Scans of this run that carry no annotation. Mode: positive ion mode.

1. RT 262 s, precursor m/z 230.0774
{(105.038, 100%); (149.065, 68%); (215.027, 19%); (197.019, 17%); (179.008, 12%); (150.070, 10%); (95.051, 8%); (160.995, 5%); (106.041, 5%); (163.036, 4%); (153.022, 4%); (81.074, 4%)}

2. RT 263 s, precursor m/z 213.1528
{(105.037, 100%); (149.065, 48%); (106.041, 11%); (95.052, 9%); (77.042, 8%); (150.068, 6%)}

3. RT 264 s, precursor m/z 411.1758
{(351.153, 100%); (411.176, 80%); (291.129, 66%); (149.100, 50%); (131.090, 26%); (107.089, 20%); (231.105, 17%); (409.269, 16%); (409.233, 14%); (95.053, 14%); (292.133, 12%); (352.159, 10%); (91.058, 9%); (193.140, 8%); (121.067, 8%); (105.037, 8%); (149.065, 7%); (121.105, 7%); (203.135, 7%); (209.123, 7%); (150.106, 6%); (79.057, 6%); (211.152, 6%); (109.105, 6%); (232.111, 5%); (257.053, 5%); (199.138, 5%); (167.112, 5%)}

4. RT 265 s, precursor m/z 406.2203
{(149.101, 100%); (131.090, 67%); (227.134, 39%); (125.099, 20%); (107.089, 19%); (123.084, 16%); (217.114, 13%); (245.145, 13%); (199.101, 12%); (150.104, 12%); (105.038, 11%); (209.123, 10%); (95.054, 10%); (228.137, 10%); (105.074, 10%); (189.117, 9%); (125.064, 7%); (132.092, 7%); (149.066, 7%); (153.095, 6%); (97.104, 6%); (91.059, 6%); (161.088, 6%); (217.155, 6%); (93.074, 5%); (167.112, 5%); (387.217, 5%); (151.083, 5%)}

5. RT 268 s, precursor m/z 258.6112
{(105.037, 100%); (163.080, 43%); (215.029, 34%); (197.019, 26%); (179.007, 13%); (106.040, 11%); (164.084, 6%); (160.995, 5%); (216.033, 5%)}

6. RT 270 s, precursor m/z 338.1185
{(215.028, 100%); (105.038, 98%); (197.019, 76%); (219.068, 66%); (333.094, 56%); (338.118, 53%); (167.076, 42%); (179.006, 42%); (150.989, 37%); (209.031, 35%); (163.080, 31%); (167.029, 31%); (245.039, 30%); (167.107, 30%); (311.070, 29%); (336.198, 29%); (181.043, 27%); (263.051, 26%); (149.066, 26%); (253.024, 25%); (285.074, 25%); (313.102, 24%); (233.039, 23%); (147.085, 22%); (93.074, 22%); (169.000, 21%); (267.067, 21%); (107.088, 20%)}

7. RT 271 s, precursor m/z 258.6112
{(105.037, 100%); (215.029, 62%); (197.018, 40%); (163.080, 39%); (179.007, 22%); (106.041, 10%); (160.996, 9%); (216.033, 7%); (95.052, 5%); (164.084, 5%); (211.034, 4%)}

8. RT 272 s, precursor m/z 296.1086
{(105.037, 100%); (215.029, 65%); (163.081, 60%); (197.018, 35%); (149.065, 28%); (179.008, 15%); (160.996, 10%); (198.021, 6%); (95.051, 6%); (125.064, 5%); (267.067, 5%); (106.038, 4%); (216.034, 4%); (285.073, 4%); (105.074, 4%); (123.086, 4%)}

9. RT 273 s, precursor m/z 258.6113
{(105.037, 100%); (215.029, 69%); (197.019, 43%); (163.081, 35%); (179.007, 23%); (160.996, 10%); (106.041, 9%); (216.033, 5%); (95.053, 5%); (164.084, 5%); (233.040, 4%); (198.022, 4%); (211.035, 4%)}

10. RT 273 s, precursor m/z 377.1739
{(258.110, 100%); (215.029, 37%); (105.037, 31%); (313.106, 28%); (197.018, 21%); (295.095, 17%); (179.007, 12%); (209.076, 8%); (191.065, 6%); (259.112, 5%); (160.996, 5%); (163.081, 4%)}

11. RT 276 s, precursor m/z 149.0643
{(105.038, 100%); (95.053, 35%); (77.042, 25%); (149.064, 16%); (106.042, 10%)}

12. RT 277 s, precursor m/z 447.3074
{(447.307, 100%); (163.081, 11%); (227.133, 3%); (239.136, 3%); (105.037, 3%); (197.019, 2%); (215.031, 2%); (335.194, 2%); (295.095, 1%); (151.117, 1%); (189.118, 1%); (149.065, 1%); (123.086, 1%); (261.117, 1%); (258.107, 1%); (125.100, 1%); (243.132, 1%); (313.107, 1%); (164.088, 1%); (413.234, 1%); (445.289, 1%); (245.147, 1%); (109.071, 1%); (193.129, 1%); (151.081, 1%); (263.092, 1%); (117.094, 1%); (257.109, 1%)}

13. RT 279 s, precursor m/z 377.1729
{(258.109, 100%); (215.028, 84%); (295.094, 62%); (197.017, 51%); (313.104, 35%); (105.037, 30%); (179.007, 28%); (197.089, 24%); (209.074, 14%); (206.094, 14%); (191.065, 12%); (277.084, 11%); (160.996, 11%); (145.075, 10%); (296.097, 8%); (216.032, 6%); (233.039, 5%); (255.061, 5%); (259.111, 5%); (314.110, 5%); (173.053, 4%); (154.080, 4%)}

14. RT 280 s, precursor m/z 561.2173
{(323.090, 100%); (341.101, 81%); (313.106, 57%); (295.094, 47%); (215.029, 42%); (197.018, 19%); (324.094, 15%); (261.117, 14%); (342.103, 13%); (255.063, 9%); (179.008, 8%); (277.082, 7%); (296.098, 6%); (314.109, 6%); (323.193, 6%); (321.178, 5%); (216.032, 4%)}

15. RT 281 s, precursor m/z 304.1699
{(215.028, 100%); (287.124, 72%); (197.017, 57%); (179.006, 41%); (105.036, 41%); (269.114, 36%); (247.094, 29%); (229.082, 21%); (231.095, 17%); (160.994, 15%); (271.129, 14%); (191.063, 13%); (189.049, 11%); (216.030, 9%); (261.107, 9%); (209.075, 9%); (270.119, 8%); (135.085, 8%); (207.058, 7%); (217.079, 7%); (243.097, 7%); (248.096, 7%); (251.103, 7%); (173.053, 7%); (133.021, 6%); (112.995, 6%); (253.118, 6%); (211.070, 6%)}

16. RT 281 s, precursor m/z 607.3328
{(387.216, 100%); (369.205, 38%); (388.219, 19%); (366.150, 9%); (351.191, 8%); (287.126, 8%); (370.207, 7%); (365.146, 7%); (607.335, 7%); (269.112, 6%); (261.116, 5%); (247.092, 4%)}

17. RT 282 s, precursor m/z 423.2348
{(125.099, 100%); (387.248, 70%); (189.117, 57%); (217.149, 53%); (245.145, 53%); (227.135, 45%); (421.269, 41%); (97.105, 39%); (258.108, 39%); (171.105, 34%); (105.036, 34%); (215.027, 31%); (423.241, 26%); (269.111, 22%); (197.015, 21%); (369.240, 21%); (421.232, 20%); (313.108, 20%); (287.124, 19%); (246.147, 18%); (295.091, 18%); (399.127, 17%); (247.092, 17%); (180.993, 17%); (388.252, 17%); (420.256, 15%); (83.088, 15%); (257.100, 15%)}

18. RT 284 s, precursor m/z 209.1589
{(105.036, 100%); (149.063, 52%); (95.051, 12%); (77.041, 5%)}

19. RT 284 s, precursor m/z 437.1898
{(435.283, 100%); (437.190, 33%); (435.174, 27%); (377.166, 19%); (317.143, 8%); (417.271, 7%); (175.115, 5%); (378.167, 5%); (377.236, 5%); (131.089, 4%); (117.072, 4%); (157.105, 4%); (291.203, 4%)}

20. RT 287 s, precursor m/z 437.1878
{(435.173, 100%); (235.138, 23%); (377.167, 18%); (175.116, 13%); (437.183, 11%); (317.144, 7%); (435.282, 5%)}

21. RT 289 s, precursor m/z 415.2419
{(125.099, 100%); (97.103, 58%); (149.063, 53%); (189.115, 45%); (227.132, 33%); (171.105, 32%); (415.243, 32%); (105.036, 27%); (107.088, 23%); (83.088, 15%); (261.114, 13%); (153.094, 13%); (259.099, 12%); (143.109, 11%); (133.103, 10%); (135.082, 9%); (117.072, 9%); (175.115, 9%); (215.027, 9%); (95.051, 8%); (296.108, 8%); (197.017, 7%); (228.140, 7%); (126.102, 7%); (79.058, 7%); (235.136, 7%); (98.109, 6%); (131.087, 6%)}

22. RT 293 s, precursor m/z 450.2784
{(227.132, 100%); (245.143, 55%); (125.098, 40%); (189.116, 32%); (415.241, 29%); (171.105, 22%); (397.232, 17%); (97.104, 12%); (228.135, 12%); (246.147, 7%); (107.088, 6%); (398.235, 5%); (416.245, 5%); (153.095, 5%); (263.086, 4%); (126.102, 4%)}

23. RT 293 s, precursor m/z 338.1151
{(245.072, 100%); (338.112, 90%); (197.015, 86%); (263.085, 80%); (105.035, 79%); (215.026, 60%); (141.095, 36%); (149.064, 35%); (227.060, 32%); (318.257, 32%); (159.123, 30%); (145.105, 27%); (107.089, 26%); (236.103, 26%); (301.103, 26%); (153.096, 25%); (258.105, 25%); (119.093, 24%); (135.084, 24%); (123.082, 23%)}

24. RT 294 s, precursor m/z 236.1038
{(105.036, 100%); (163.078, 24%); (227.065, 8%); (95.052, 8%); (189.047, 6%)}

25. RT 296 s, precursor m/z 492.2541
{(175.115, 100%); (235.136, 70%); (133.102, 31%); (437.185, 29%); (377.165, 26%); (157.104, 22%); (193.125, 20%); (245.144, 17%); (227.132, 16%); (117.072, 16%); (95.052, 16%); (489.260, 14%); (261.114, 14%); (285.070, 12%); (131.089, 11%); (176.116, 11%); (135.086, 10%); (147.121, 10%); (251.131, 10%); (289.138, 10%); (236.138, 9%); (317.140, 9%); (119.088, 8%); (151.115, 8%); (271.129, 8%); (142.080, 7%); (335.187, 7%); (129.077, 7%)}

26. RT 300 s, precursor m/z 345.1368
{(105.035, 100%); (163.078, 75%); (179.073, 40%); (149.062, 37%); (135.047, 35%); (345.135, 21%); (164.080, 10%); (106.040, 10%); (211.134, 8%); (180.077, 7%); (293.218, 7%); (215.027, 7%); (163.114, 6%); (193.126, 6%); (95.088, 6%); (147.119, 5%); (95.052, 5%); (107.088, 5%); (125.099, 5%); (136.050, 5%); (285.104, 4%)}

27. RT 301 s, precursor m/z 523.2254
{(523.225, 100%); (463.202, 80%); (403.180, 30%); (343.157, 21%); (117.071, 20%); (201.130, 16%); (521.350, 14%); (464.207, 14%); (521.321, 13%); (143.089, 12%); (313.101, 11%); (283.140, 9%); (404.186, 8%); (223.115, 7%); (295.092, 7%); (215.027, 7%); (331.070, 6%); (520.318, 6%); (261.112, 6%); (159.120, 5%); (139.078, 5%); (183.120, 5%); (333.068, 5%); (129.074, 5%); (163.077, 5%); (157.104, 4%); (131.087, 4%); (405.181, 4%)}

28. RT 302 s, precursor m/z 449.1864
{(449.186, 100%); (333.100, 13%); (334.104, 4%); (447.246, 3%); (233.080, 2%); (105.036, 2%); (149.059, 2%); (193.123, 2%); (351.225, 1%); (163.080, 1%); (191.103, 1%); (446.265, 1%); (121.067, 1%); (215.027, 1%); (139.114, 1%); (247.087, 1%); (147.117, 1%); (245.148, 1%); (227.126, 1%); (249.152, 1%); (241.147, 1%); (259.154, 1%); (240.133, 1%); (261.110, 1%); (446.236, 1%); (333.210, 1%); (125.097, 1%); (209.124, 1%)}

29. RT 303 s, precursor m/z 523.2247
{(523.224, 100%); (463.201, 84%); (403.181, 33%); (521.355, 23%); (464.207, 17%); (117.072, 17%); (201.130, 15%); (343.157, 14%); (313.100, 12%); (143.088, 11%); (331.068, 10%); (261.115, 9%); (283.130, 8%); (202.134, 8%); (159.119, 7%); (520.339, 6%); (223.112, 6%); (404.186, 6%); (215.028, 6%); (163.079, 6%); (295.091, 6%); (285.067, 6%); (183.119, 6%); (118.075, 5%); (157.100, 5%); (131.088, 4%); (135.085, 4%); (97.068, 4%)}

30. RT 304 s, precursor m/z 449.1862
{(449.186, 100%); (333.100, 30%); (334.103, 5%); (241.146, 3%); (233.081, 3%); (259.158, 3%); (447.241, 2%); (245.139, 2%); (125.098, 2%); (447.275, 2%); (149.063, 2%); (227.132, 2%); (203.131, 2%); (139.115, 2%); (257.105, 1%)}

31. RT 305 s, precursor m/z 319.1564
{(319.157, 100%); (197.118, 19%); (149.062, 7%); (105.036, 7%); (150.065, 6%); (215.025, 5%); (151.068, 4%); (106.038, 3%); (91.057, 3%); (197.016, 3%); (198.122, 2%); (137.097, 2%); (95.052, 2%); (79.052, 1%); (116.990, 1%); (98.977, 1%); (285.066, 1%)}

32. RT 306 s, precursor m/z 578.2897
{(337.109, 100%); (261.113, 56%); (201.130, 49%); (143.088, 39%); (338.114, 30%); (523.222, 20%); (262.116, 18%); (365.141, 15%); (261.152, 15%); (463.200, 14%); (159.120, 12%); (183.119, 11%); (95.051, 10%); (157.105, 7%); (202.135, 6%); (403.179, 6%); (339.115, 5%); (131.089, 5%); (321.178, 5%); (147.082, 5%); (219.142, 4%); (575.323, 4%)}

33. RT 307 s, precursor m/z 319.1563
{(319.156, 100%); (197.117, 18%); (215.028, 8%); (105.035, 7%); (151.068, 6%); (149.064, 6%); (150.066, 5%); (197.015, 4%); (179.006, 3%); (153.015, 2%); (121.067, 2%); (198.117, 2%)}

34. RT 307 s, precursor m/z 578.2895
{(337.110, 100%); (261.114, 67%); (201.131, 37%); (338.113, 28%); (143.088, 21%); (365.142, 16%); (159.119, 12%); (262.115, 11%); (261.151, 9%); (523.223, 9%); (183.119, 9%); (463.202, 7%); (575.326, 6%); (321.174, 6%); (117.071, 5%); (366.143, 4%); (157.103, 4%)}

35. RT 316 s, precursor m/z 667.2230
{(337.109, 100%); (353.104, 86%); (609.257, 80%); (227.145, 44%); (549.237, 33%); (610.263, 21%); (287.167, 20%); (489.214, 20%); (338.112, 20%); (354.107, 18%); (169.103, 16%); (335.223, 11%); (335.188, 11%); (228.148, 9%); (429.194, 9%); (550.238, 7%); (185.133, 7%); (369.174, 6%); (611.267, 6%); (209.135, 5%); (143.085, 5%); (245.154, 5%); (283.157, 4%); (95.051, 4%); (347.196, 4%)}

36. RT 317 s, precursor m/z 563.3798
{(563.382, 100%); (561.345, 6%); (353.102, 4%); (227.131, 3%); (261.111, 1%); (354.108, 1%); (201.131, 1%); (323.190, 1%); (321.173, 1%); (213.115, 1%); (353.194, 1%); (351.185, 1%); (125.098, 1%); (189.117, 1%); (337.105, 1%); (157.086, 1%); (323.085, 1%); (313.099, 1%); (143.078, 1%); (387.207, 1%); (355.170, 1%); (543.287, 1%); (263.085, 1%); (505.318, 1%); (560.331, 1%); (381.196, 1%); (231.124, 1%); (293.213, 1%)}

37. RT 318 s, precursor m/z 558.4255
{(117.092, 100%); (175.134, 100%); (261.112, 71%); (323.184, 50%); (227.132, 49%); (125.097, 44%); (233.179, 39%); (213.115, 26%); (159.119, 24%); (353.104, 24%); (207.140, 22%); (189.113, 21%); (157.088, 20%); (151.113, 19%); (118.095, 19%); (153.094, 18%); (351.189, 18%); (556.317, 18%); (347.193, 18%); (173.097, 18%); (107.085, 18%); (555.265, 18%); (97.102, 17%); (165.126, 17%); (95.051, 17%); (337.110, 17%); (373.196, 16%); (349.197, 15%)}

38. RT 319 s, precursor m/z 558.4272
{(261.111, 100%); (117.093, 76%); (175.135, 43%); (125.099, 30%); (227.126, 28%); (143.107, 25%); (323.185, 23%); (321.167, 21%); (135.082, 19%); (373.186, 18%); (149.060, 17%); (397.227, 17%); (189.117, 16%); (201.128, 15%); (233.178, 15%); (245.143, 14%); (349.199, 13%); (555.313, 13%); (118.094, 12%); (347.180, 12%); (151.113, 12%); (337.112, 12%); (277.179, 12%); (155.108, 11%); (317.173, 11%); (415.241, 11%); (555.268, 11%); (95.088, 10%)}

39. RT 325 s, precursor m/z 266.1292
{(219.056, 100%); (237.066, 90%); (201.045, 36%); (167.060, 33%); (149.049, 29%); (208.999, 28%); (144.981, 27%); (114.008, 25%); (128.987, 22%); (146.997, 21%); (162.994, 21%); (126.970, 20%); (190.987, 20%); (140.006, 19%); (172.977, 14%); (165.007, 14%); (131.041, 13%); (126.008, 12%); (110.977, 11%); (203.059, 11%); (225.065, 11%); (221.068, 11%); (89.024, 10%); (207.054, 10%); (181.003, 9%); (100.991, 9%); (183.033, 9%); (227.006, 8%)}

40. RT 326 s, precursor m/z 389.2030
{(154.004, 100%); (140.006, 96%); (219.055, 83%); (163.009, 78%); (237.065, 75%); (321.123, 61%); (182.034, 49%); (306.997, 44%); (265.062, 43%); (208.998, 41%); (149.010, 37%); (191.040, 36%); (210.067, 35%); (363.061, 34%); (288.986, 32%); (201.045, 31%); (303.114, 30%); (190.988, 28%); (114.010, 21%); (238.100, 21%); (345.051, 20%); (247.051, 19%); (283.068, 19%); (126.007, 17%); (183.034, 14%); (172.977, 13%); (266.129, 13%); (221.068, 13%)}

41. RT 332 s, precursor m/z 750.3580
{(695.292, 100%); (253.159, 98%); (313.180, 82%); (635.271, 45%); (195.117, 33%); (373.202, 27%); (575.247, 25%); (254.162, 20%); (314.182, 19%); (95.050, 16%); (211.148, 16%); (515.227, 15%); (271.171, 12%); (169.100, 11%); (235.148, 11%); (433.224, 10%); (455.207, 10%); (131.086, 9%); (374.205, 9%); (493.245, 8%); (696.291, 7%); (155.085, 7%); (143.084, 6%); (636.268, 6%); (129.070, 6%); (331.193, 6%); (183.117, 6%); (121.064, 6%)}

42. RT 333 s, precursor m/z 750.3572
{(253.159, 100%); (695.292, 97%); (313.181, 83%); (635.270, 49%); (195.117, 30%); (373.200, 25%); (575.247, 25%); (235.149, 18%); (254.162, 16%); (271.169, 14%); (515.226, 14%); (314.183, 13%); (169.101, 11%); (211.148, 11%); (433.226, 11%); (553.266, 11%); (95.048, 11%); (455.206, 9%); (493.245, 8%); (131.084, 7%); (696.295, 7%); (613.288, 7%); (143.085, 6%); (173.095, 6%); (331.195, 6%); (374.203, 6%); (147.084, 6%); (183.118, 5%)}

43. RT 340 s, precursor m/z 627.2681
{(627.268, 100%); (457.171, 47%); (439.165, 40%); (227.128, 37%); (624.034, 30%); (453.179, 24%); (213.110, 17%); (263.081, 15%); (440.165, 10%); (389.167, 10%); (625.256, 10%); (149.059, 9%); (625.347, 9%); (624.428, 9%); (458.179, 9%); (565.225, 9%); (471.189, 8%); (301.093, 8%); (401.152, 8%); (567.232, 8%); (228.132, 8%); (215.023, 7%); (125.093, 7%); (285.104, 7%); (249.063, 7%); (279.193, 7%); (409.056, 7%); (407.053, 6%)}

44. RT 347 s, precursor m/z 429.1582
{(133.064, 100%); (135.078, 17%); (119.085, 16%); (427.264, 14%); (107.084, 11%); (95.087, 8%); (129.068, 8%); (99.042, 8%); (91.056, 7%); (163.076, 7%); (215.020, 7%); (116.986, 6%); (105.069, 6%); (267.052, 6%); (121.063, 6%); (143.085, 5%); (245.067, 5%); (95.049, 5%); (134.066, 5%); (105.032, 5%); (125.061, 5%); (233.073, 5%); (411.258, 5%); (129.055, 5%); (131.079, 5%); (145.098, 5%); (151.075, 5%); (263.080, 5%)}

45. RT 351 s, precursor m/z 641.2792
{(641.281, 100%); (453.176, 85%); (227.125, 62%); (471.187, 36%); (263.078, 31%); (454.177, 20%); (472.194, 13%); (415.160, 12%); (337.101, 10%); (301.091, 9%); (228.129, 7%); (245.066, 6%); (125.094, 6%); (455.185, 5%); (639.330, 5%); (264.081, 4%); (397.149, 4%); (213.110, 4%); (371.212, 4%)}

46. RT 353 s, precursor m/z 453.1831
{(453.186, 100%); (451.259, 14%); (105.033, 13%); (149.058, 9%); (239.146, 6%); (95.084, 5%); (161.031, 5%); (215.019, 5%); (301.094, 5%); (97.063, 5%); (369.193, 5%); (247.082, 4%); (163.075, 4%); (353.201, 4%); (145.101, 4%); (133.100, 4%); (151.113, 4%); (419.273, 4%); (161.134, 4%); (355.174, 4%); (121.100, 4%); (139.107, 4%); (371.208, 4%); (165.128, 4%); (263.075, 4%); (123.120, 4%)}

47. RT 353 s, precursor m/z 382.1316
{(382.131, 100%); (195.000, 60%); (176.994, 46%); (213.034, 27%); (243.094, 17%); (209.072, 15%); (197.009, 14%); (369.195, 14%); (105.035, 13%); (109.103, 13%); (148.999, 13%); (215.021, 12%); (261.100, 12%); (95.050, 12%); (293.203, 12%); (233.067, 12%); (285.063, 12%); (177.994, 11%)}

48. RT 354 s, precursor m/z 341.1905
{(105.032, 100%); (163.074, 77%); (341.190, 64%); (259.165, 8%); (285.128, 8%); (106.037, 6%); (269.133, 5%); (215.022, 5%); (121.100, 5%); (145.101, 5%); (107.085, 4%); (149.133, 4%)}

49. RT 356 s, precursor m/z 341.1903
{(105.033, 100%); (163.074, 88%); (341.188, 23%); (161.056, 8%); (164.077, 7%); (190.953, 6%); (172.939, 5%); (123.117, 5%); (285.128, 4%); (137.094, 4%); (106.036, 4%)}

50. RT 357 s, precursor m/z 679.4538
{(679.455, 100%); (365.132, 19%); (337.100, 10%); (366.134, 4%); (367.206, 4%); (363.116, 3%); (677.434, 2%); (335.215, 2%); (365.225, 1%); (338.101, 1%); (199.146, 1%); (364.120, 1%); (677.383, 1%); (341.191, 1%); (259.168, 1%); (163.075, 1%)}

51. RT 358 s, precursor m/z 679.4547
{(679.455, 100%); (365.132, 19%); (337.103, 12%); (367.203, 4%); (366.134, 3%); (365.220, 3%); (338.105, 2%); (363.117, 2%); (335.213, 2%); (367.138, 1%); (199.146, 1%); (211.094, 1%); (163.073, 1%); (133.100, 1%); (677.436, 1%)}

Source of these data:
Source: Homo sapiens
MS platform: maXis
Preparation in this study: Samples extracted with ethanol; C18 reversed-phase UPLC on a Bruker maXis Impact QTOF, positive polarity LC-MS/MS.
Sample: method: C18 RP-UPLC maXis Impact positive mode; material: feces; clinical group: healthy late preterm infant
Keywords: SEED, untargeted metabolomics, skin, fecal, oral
